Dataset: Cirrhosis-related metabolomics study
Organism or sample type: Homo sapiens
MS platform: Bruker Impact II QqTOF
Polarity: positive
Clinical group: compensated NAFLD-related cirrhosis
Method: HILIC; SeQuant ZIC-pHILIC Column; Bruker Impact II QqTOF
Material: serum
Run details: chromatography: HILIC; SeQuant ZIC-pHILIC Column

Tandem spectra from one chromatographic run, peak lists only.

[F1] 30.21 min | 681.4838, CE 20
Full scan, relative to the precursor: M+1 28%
top, above 50% of base peak: 663.4531, 664.4604. high, 20-50%: 607.3887. mid, 5-20%: 665.4660.

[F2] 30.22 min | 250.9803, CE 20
top, above 50% of base peak: 196.9643, 223.9770, 241.9868.

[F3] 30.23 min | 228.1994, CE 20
top, above 50% of base peak: 95.0857, 109.1016. high, 20-50%: 67.0538, 81.0697, 97.1008.

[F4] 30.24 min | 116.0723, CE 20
top, above 50% of base peak: 72.0807.

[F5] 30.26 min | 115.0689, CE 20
top, above 50% of base peak: 70.0652.

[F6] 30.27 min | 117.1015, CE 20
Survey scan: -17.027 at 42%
top, above 50% of base peak: 72.0805.

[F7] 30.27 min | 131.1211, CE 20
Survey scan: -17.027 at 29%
top, above 50% of base peak: 73.0642, 86.0959.

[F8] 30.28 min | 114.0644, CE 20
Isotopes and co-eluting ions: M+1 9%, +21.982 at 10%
top, above 50% of base peak: 70.0647, 114.0662.

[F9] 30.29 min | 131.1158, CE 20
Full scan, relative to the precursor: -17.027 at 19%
top, above 50% of base peak: 86.0961.

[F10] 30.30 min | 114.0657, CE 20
top, above 50% of base peak: 70.0649, 114.0673.

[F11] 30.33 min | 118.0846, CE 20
top, above 50% of base peak: 72.0806.

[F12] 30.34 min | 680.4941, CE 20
top, above 50% of base peak: 663.4531. high, 20-50%: 607.3931, 664.4575.

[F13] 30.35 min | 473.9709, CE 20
top, above 50% of base peak: 473.9597.

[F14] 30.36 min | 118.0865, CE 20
top, above 50% of base peak: 72.0807.

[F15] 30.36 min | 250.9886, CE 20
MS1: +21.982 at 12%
top, above 50% of base peak: 196.9637, 223.9755, 241.9881. high, 20-50%: 250.9864.

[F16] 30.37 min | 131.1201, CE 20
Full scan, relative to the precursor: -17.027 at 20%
top, above 50% of base peak: 86.0964.

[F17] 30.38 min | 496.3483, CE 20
top, above 50% of base peak: 104.1076, 184.0716.

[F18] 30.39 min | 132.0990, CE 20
top, above 50% of base peak: 86.0961. high, 20-50%: 73.0639.

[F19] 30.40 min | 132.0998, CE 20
top, above 50% of base peak: 86.0963.

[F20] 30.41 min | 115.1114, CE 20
top, above 50% of base peak: 72.0804.

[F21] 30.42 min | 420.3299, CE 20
top, above 50% of base peak: 171.1373.

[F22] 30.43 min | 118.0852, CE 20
top, above 50% of base peak: 72.0806.

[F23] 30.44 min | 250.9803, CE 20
top, above 50% of base peak: 196.9648, 223.9754, 241.9851.

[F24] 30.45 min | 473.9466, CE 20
top, above 50% of base peak: 464.9571, 473.9535.

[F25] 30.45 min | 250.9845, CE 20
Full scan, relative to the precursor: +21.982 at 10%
top, above 50% of base peak: 196.9634, 223.9771, 241.9874, 250.9851.

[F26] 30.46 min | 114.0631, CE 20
top, above 50% of base peak: 70.0652, 114.0671.

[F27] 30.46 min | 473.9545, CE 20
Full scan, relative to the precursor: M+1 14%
top, above 50% of base peak: 464.9557, 473.9577.

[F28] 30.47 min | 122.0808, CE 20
top, above 50% of base peak: 122.0961.

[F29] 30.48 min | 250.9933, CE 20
top, above 50% of base peak: 196.9653, 223.9756, 241.9870.

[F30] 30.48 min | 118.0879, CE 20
top, above 50% of base peak: 72.0804.
